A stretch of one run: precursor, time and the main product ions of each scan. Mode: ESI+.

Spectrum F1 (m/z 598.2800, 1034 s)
strong (>30%): 514.3040 513.3010
medium (5-30%): 596.4196
weak (<5%): 573.7490 517.3611 437.3935 435.3761 318.8160 313.8658 256.2742 228.0901 182.9488 94.0146 89.0598

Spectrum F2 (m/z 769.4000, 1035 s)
strong (>30%): 600.4500 599.4458 513.3016 195.0022
medium (5-30%): 598.4303 597.4278 578.5199 577.5158 514.3053 115.0864 107.9667
weak (<5%): 601.4518 579.5198 575.5012 515.3033 362.8973 277.9211 260.9311 192.0026 187.0574 95.0857

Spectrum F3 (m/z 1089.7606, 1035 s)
strong (>30%): 599.4467 513.3013
medium (5-30%): 600.4491 598.4333 597.4326 514.3045
weak (<5%): 780.4766 779.4768 515.3064 511.2572 510.2573 198.9733

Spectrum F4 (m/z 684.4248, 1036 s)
strong (>30%): 600.4500 599.4466
medium (5-30%): 597.4309 514.3055 513.3013
weak (<5%): 601.4538 598.4355 515.3129 375.1171 359.0268 277.9203 260.9302 192.9437 107.9668 59.0497

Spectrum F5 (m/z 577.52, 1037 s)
strong (>30%): 379.3915 125.1323 123.1166 111.1168 109.1011 97.1013 95.0857 83.0858 81.0702
medium (5-30%): 380.3951 361.3810 165.1632 153.1631 151.1476 139.1476 137.1320 112.1200 98.1046 85.1015 85.0651 71.0860 71.0496 69.0704 67.0547 57.0705 55.0549
weak (<5%): 362.3857 179.1787

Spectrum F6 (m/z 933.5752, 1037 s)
strong (>30%): 933.5687
medium (5-30%): 599.4469 539.3163
weak (<5%): 829.4539 793.4941 779.4805 681.3396 655.3298 600.4513 597.4327 540.3192 513.3018 510.2554 358.1501 357.1455 357.0739 356.0834 355.0794 269.8657 259.1689 242.9536 198.9737 107.9669

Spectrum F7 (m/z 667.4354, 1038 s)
strong (>30%): 600.4502 599.4467
medium (5-30%): 621.4299 598.4356 597.4324 513.3008
weak (<5%): 665.4406 622.4266 601.4540 514.3031 495.4049 184.0724 133.0855 107.9669 89.0599 73.0653 73.0289

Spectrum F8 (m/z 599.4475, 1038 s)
strong (>30%): 599.4462
medium (5-30%): 597.4302
weak (<5%): 514.3043 513.2999 437.3954

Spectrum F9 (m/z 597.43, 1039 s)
strong (>30%): 597.4311
medium (5-30%): 595.4167 513.3013
weak (<5%): 539.3181 514.3067 511.2560 437.3951 435.3773 89.0599

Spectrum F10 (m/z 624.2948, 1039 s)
strong (>30%): 540.3203 539.3170
weak (<5%): 541.3229 519.4123 481.3882 133.0857

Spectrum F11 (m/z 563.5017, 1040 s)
strong (>30%): 563.5013 109.1013 97.1012 95.0857 83.0859 81.0702 71.0861 69.0704 57.0705
medium (5-30%): 473.3384 263.2356 259.1445 251.2370 239.2363 233.2251 205.1585 151.1476 149.1320 137.1320 135.1164 133.0853 123.1167 121.1008 111.1167 107.9667 89.0600 85.1015 67.0548

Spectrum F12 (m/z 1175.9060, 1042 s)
strong (>30%): 600.4500 599.4465
medium (5-30%): 598.4351 597.4313
weak (<5%): 601.4555 513.3024

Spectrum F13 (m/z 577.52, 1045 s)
strong (>30%): 379.3916 125.1323 123.1167 111.1168 109.1012 97.1013 95.0857 83.0858 81.0702
medium (5-30%): 380.3953 361.3810 165.1631 151.1475 139.1476 137.1321 112.1201 98.1046 85.1015 85.0651 71.0860 71.0497 69.0704 67.0547 57.0705 55.0548
weak (<5%): 362.3842 153.1632 73.0288

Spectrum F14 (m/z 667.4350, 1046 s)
strong (>30%): 600.4496 599.4463
medium (5-30%): 665.4399 621.4268 598.4337 597.4302
weak (<5%): 622.4315 601.4542 600.5477 513.3008 498.2541 495.4033 184.0726 133.0852 107.9668 95.0856 92.0459 89.0597 85.1013 73.0652 73.0288 59.0497

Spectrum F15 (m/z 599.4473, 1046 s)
strong (>30%): 599.4465
medium (5-30%): 597.4311
weak (<5%): 513.3001

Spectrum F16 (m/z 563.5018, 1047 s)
strong (>30%): 563.5001 109.1012 97.1013 95.0857 83.0859 81.0702 71.0860 69.0704 57.0705
medium (5-30%): 561.3571 473.3372 259.1434 251.2359 239.2359 233.2253 163.1475 151.1477 149.1318 137.1320 135.1163 123.1165 121.1011 111.1166 107.9670 89.0600 85.1015 67.0547 55.0551

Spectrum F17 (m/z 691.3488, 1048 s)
strong (>30%): 691.3469 529.2962
medium (5-30%): 549.4849 530.2997 339.2877 184.0728
weak (<5%): 689.5109 577.5171 551.4982 550.4918 539.3157 531.3029 493.3890 369.7900 361.0734 353.2660 340.2910 239.2356 229.1422 109.1009 107.9668 95.0856 92.0461 85.1016 83.0858 73.0288 71.0861 57.0705

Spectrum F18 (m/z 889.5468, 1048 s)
strong (>30%): 889.5463
medium (5-30%): 805.4902 802.5015 599.4502 198.9738 107.9671
weak (<5%): 803.5060 600.4511 467.2047 277.9224 241.9500 185.1792 144.8602 133.0856 119.8892 77.9700 68.0724

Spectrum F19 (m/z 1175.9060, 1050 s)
strong (>30%): 599.4466
medium (5-30%): 600.4500 598.4354 597.4310
weak (<5%): 601.4550

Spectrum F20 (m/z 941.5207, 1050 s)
strong (>30%): 941.5166
medium (5-30%): 680.6538 600.4496 599.4471 362.8982 277.9206 107.9669
weak (<5%): 939.6053 681.6549 627.4814 603.0474 601.4531 497.9896 354.8419 331.9607 295.6783 286.9064 260.9308 251.9745 243.0323 195.0022 118.8491 100.1175

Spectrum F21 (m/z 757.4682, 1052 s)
strong (>30%): 757.4678 195.0022
weak (<5%): 585.4839 564.5037 563.5010 196.0063 176.9924 115.0866 92.0460 89.0601 86.0604

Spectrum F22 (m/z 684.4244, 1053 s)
strong (>30%): 600.4500 599.4465
medium (5-30%): 598.4360 597.4301 375.1169 313.2721 107.9669
weak (<5%): 601.4501 540.3190 539.3185 513.3007 359.0262 277.9216 260.9281 239.2357 192.9449 89.0606 59.0503

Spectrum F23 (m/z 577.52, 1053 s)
strong (>30%): 379.3916 125.1322 123.1166 111.1167 109.1011 97.1013 95.0857 83.0858 81.0702
medium (5-30%): 380.3949 362.3841 361.3812 165.1632 153.1634 151.1476 139.1476 137.1320 112.1202 98.1046 85.1014 85.0651 73.0288 71.0860 71.0496 69.0704 67.0547 57.0705 55.0548

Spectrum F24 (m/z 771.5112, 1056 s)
strong (>30%): 195.0021
medium (5-30%): 577.5167
weak (<5%): 605.3926 600.4353 599.5035 599.4395 578.5195 540.3186 539.3173 265.2502 255.0713 196.0055 187.0577 176.9919 109.1009 92.0467

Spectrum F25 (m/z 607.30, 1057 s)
strong (>30%): 540.3201 539.3167
weak (<5%): 561.2983 549.2489 541.3221 299.0695 259.0778 97.1028

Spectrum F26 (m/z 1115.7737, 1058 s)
strong (>30%): 599.4461 539.3167
medium (5-30%): 600.4498 597.4308 540.3199
weak (<5%): 598.4349 541.3229

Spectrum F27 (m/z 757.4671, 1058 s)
strong (>30%): 757.4674
medium (5-30%): 195.0021
weak (<5%): 755.5859 585.4882 583.5143 564.4991 563.5031 539.3218 498.1371 268.2424 176.9920 115.0863 89.0600 86.0604

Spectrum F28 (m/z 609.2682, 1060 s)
strong (>30%): 609.2668 540.3203 539.3171
medium (5-30%): 550.2507 549.2485 541.3231
weak (<5%): 582.2723 581.2716 542.3265 469.3890 355.0693 299.0677 259.0757 97.1011 95.0856 89.0601 83.0856

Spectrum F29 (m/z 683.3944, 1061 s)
strong (>30%): 683.3940 599.4464
medium (5-30%): 600.4490 597.4319 540.3201 539.3159
weak (<5%): 615.4388 598.4351 585.4828 541.3231 513.3080 341.3035 133.0850 120.9660 107.9668 95.0860 89.0598 59.0498

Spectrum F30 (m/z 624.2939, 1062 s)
strong (>30%): 540.3201 539.3167
weak (<5%): 541.3250

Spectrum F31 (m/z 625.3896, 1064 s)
strong (>30%): 625.3887
medium (5-30%): 540.3199 539.3167
weak (<5%): 541.3214 89.0599

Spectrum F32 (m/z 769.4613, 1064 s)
strong (>30%): 769.4609 606.3971 605.3936 599.4443 195.0021 187.0569
medium (5-30%): 624.4084 623.4044 607.4077 600.4498 578.5210 577.5154 539.3179 499.3149 188.0605 115.0865
weak (<5%): 579.5240 540.3187 500.3183 269.1513 228.0832 185.0420 157.1006 133.1009 119.0856 107.9668 95.0858 75.0445

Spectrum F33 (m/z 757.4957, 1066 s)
strong (>30%): 195.0021
medium (5-30%): 563.5015 187.0568 115.0866
weak (<5%): 755.5948 591.4081 586.4882 585.4833 575.5040 564.5048 239.2360 196.0061 189.0621 188.0598 176.9915 135.1166 109.1009 95.0855 89.0597 86.0601 81.0700 71.0859

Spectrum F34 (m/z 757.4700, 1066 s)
strong (>30%): 757.4705 195.0022
medium (5-30%): 563.5010 187.0571 115.0865
weak (<5%): 755.5980 591.4084 586.4918 585.4817 575.5012 564.5037 196.0060 189.0614 188.0607 176.9916 135.1159 133.0853 95.0857 89.0600 86.0601 85.1013 83.0854 81.0700 71.0858 57.0705

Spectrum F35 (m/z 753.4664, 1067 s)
strong (>30%): 187.0569
medium (5-30%): 753.4683 590.4016 589.3987 563.5026 145.1007 119.0855
weak (<5%): 669.4092 564.5051 484.3239 483.3221 197.1309 188.0600 175.1474 173.1319 171.1159 159.1163 157.1008 135.1164 133.1009 133.0856 121.1010 109.1009 107.0855 95.0858 93.0700 92.0464 89.0598

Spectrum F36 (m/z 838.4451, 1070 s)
strong (>30%): 589.3995 187.0570
medium (5-30%): 754.4698 753.4664 599.4481 590.4028 188.0606 145.1007 135.1164 119.0853 107.9670
weak (<5%): 770.4650 769.4679 600.4489 591.4139 483.3249 228.0834 209.1326 175.1481 159.1166 157.1012 147.1164 133.1011 109.1015 107.0858 95.0859 81.0705 75.0447

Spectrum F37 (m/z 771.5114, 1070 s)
strong (>30%): 195.0022
medium (5-30%): 769.4592 606.3974 605.3937 577.5165 187.0571
weak (<5%): 623.4041 608.4117 607.4052 601.4512 600.4393 599.4467 578.5187 499.3135 196.0058 188.0606 185.0416 176.9916 121.1010 109.1010 107.9668 97.1013 95.0857 81.0702 75.0445

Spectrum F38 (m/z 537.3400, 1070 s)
strong (>30%): 537.3367
weak (<5%): 391.3161 264.2399 263.2354 246.2290 107.9673

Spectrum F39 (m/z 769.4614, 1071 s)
strong (>30%): 769.4614 605.3931 599.4448 195.0021 187.0569
medium (5-30%): 623.4014 607.4075 606.3966 600.4520 578.5213 577.5159 499.3155 188.0605 115.0863
weak (<5%): 624.4108 608.4108 587.3853 579.5274 415.2068 277.9207 243.1335 185.0414 157.1004 145.1011 121.1008 119.0850 107.9667 95.0855

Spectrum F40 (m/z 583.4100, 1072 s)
strong (>30%): 581.3635
weak (<5%): 221.1521 159.1165 145.1010 133.1010 119.0853

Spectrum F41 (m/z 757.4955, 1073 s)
strong (>30%): 195.0021
medium (5-30%): 563.5009 115.0864
weak (<5%): 755.5995 586.4854 585.4822 564.5035 501.2576 354.8438 196.0057 187.0572 176.9924 133.0853 107.9665 95.0854 89.0599 86.0603 85.1012 81.0702 71.0862

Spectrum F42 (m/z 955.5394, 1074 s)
strong (>30%): 646.2193 645.2166 628.2084 627.2066 572.1880 556.1883 555.1857
medium (5-30%): 785.4548 677.2418 615.4406 609.1948 596.2108 595.1777 573.1911 557.1884 362.8985 336.2614 335.2571 107.9670
weak (<5%): 953.5802 678.2457 647.2149 629.2046 616.4461 574.1886 551.1903 277.9206 261.2204

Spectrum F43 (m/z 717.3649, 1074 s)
strong (>30%): 717.3641 555.3117
medium (5-30%): 715.4458 577.5154 556.3150 75.0444
weak (<5%): 603.5295 575.4980 379.2786 377.0599 367.2928 361.0715 159.1159 135.1160 133.1005 129.0544 123.9399 121.1006 109.1009 107.9664 105.0697 97.1013 96.0444 95.0854 89.0597 81.0700 59.0497 57.0342

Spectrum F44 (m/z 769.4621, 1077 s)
strong (>30%): 769.4612 605.3944 600.4505 599.4452 195.0021 187.0569
medium (5-30%): 623.4030 607.4035 606.3974 598.4379 597.4324 579.5264 578.5189 577.5164 277.9214 188.0616 115.0867 107.9666
weak (<5%): 615.4424 608.4173 601.4547 575.5038 499.3163 260.9327 185.0418 119.0855 109.1013 95.0859

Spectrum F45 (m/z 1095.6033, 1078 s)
strong (>30%): 1095.6024
medium (5-30%): 843.3923 818.3817 817.3796
weak (<5%): 1011.6042 955.6171 933.5479 844.4047 842.4528 841.4554 785.4624 754.4672 750.8059 627.2087 616.4454 615.4449 599.4471 594.6172 590.3998 439.8188 435.4958 362.8985 277.9208 245.9041 187.0570 107.9669 92.0471

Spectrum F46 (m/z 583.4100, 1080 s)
strong (>30%): 581.3632
medium (5-30%): 581.2798
weak (<5%): 221.1525 211.1468 203.1423 197.1314 185.1322 183.1157 175.1475 173.1319 171.1163 169.1006 159.1160 157.1008 147.1162 145.1005 135.1164 133.1008 121.1009 119.0853 109.1012 109.0647 107.9668 107.0855 105.0698 95.0854 93.0701 81.0701

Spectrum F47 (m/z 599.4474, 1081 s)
strong (>30%): 599.4462
medium (5-30%): 597.4317
weak (<5%): 437.3957 145.1006 133.1012 119.0853 109.1012 107.9667

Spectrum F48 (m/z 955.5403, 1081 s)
strong (>30%): 645.2167 628.2088 627.2065 572.1877 556.1875 555.1855
medium (5-30%): 646.2198 596.2097 573.1918 557.1859 335.2562
weak (<5%): 953.5760 677.2462 647.2193 629.2109 615.4415 609.1940 597.2156 595.1804 574.1956 551.1901 362.8970 337.2718 336.2599 277.9202 261.2207 107.9670 95.0857

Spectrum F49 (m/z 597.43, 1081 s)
strong (>30%): 597.4313
weak (<5%): 595.4233 595.3502 595.2776 437.3950 173.0784 109.1012 107.9669 69.0452

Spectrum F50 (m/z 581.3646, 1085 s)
strong (>30%): 581.3622
weak (<5%): 579.3453 327.1933 145.1003 111.1167 109.1010 107.9667 97.1012 71.0859 69.0703

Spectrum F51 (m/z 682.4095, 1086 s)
strong (>30%): 598.4346 597.4313
medium (5-30%): 599.4453
weak (<5%): 615.4415 608.3937 607.3885 563.5006 552.3309 551.3258 495.2635 173.0779 107.9668

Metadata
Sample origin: Nostoc punctiforme
Instrument: Q Exactive
Preparation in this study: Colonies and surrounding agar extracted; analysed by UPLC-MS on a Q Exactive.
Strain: ATCC 29133 (PCC 73102)
Extract: colony and surrounding agar
Genotype: wild type
Study: Nostoc punctiforme ATCC 29133
MassIVE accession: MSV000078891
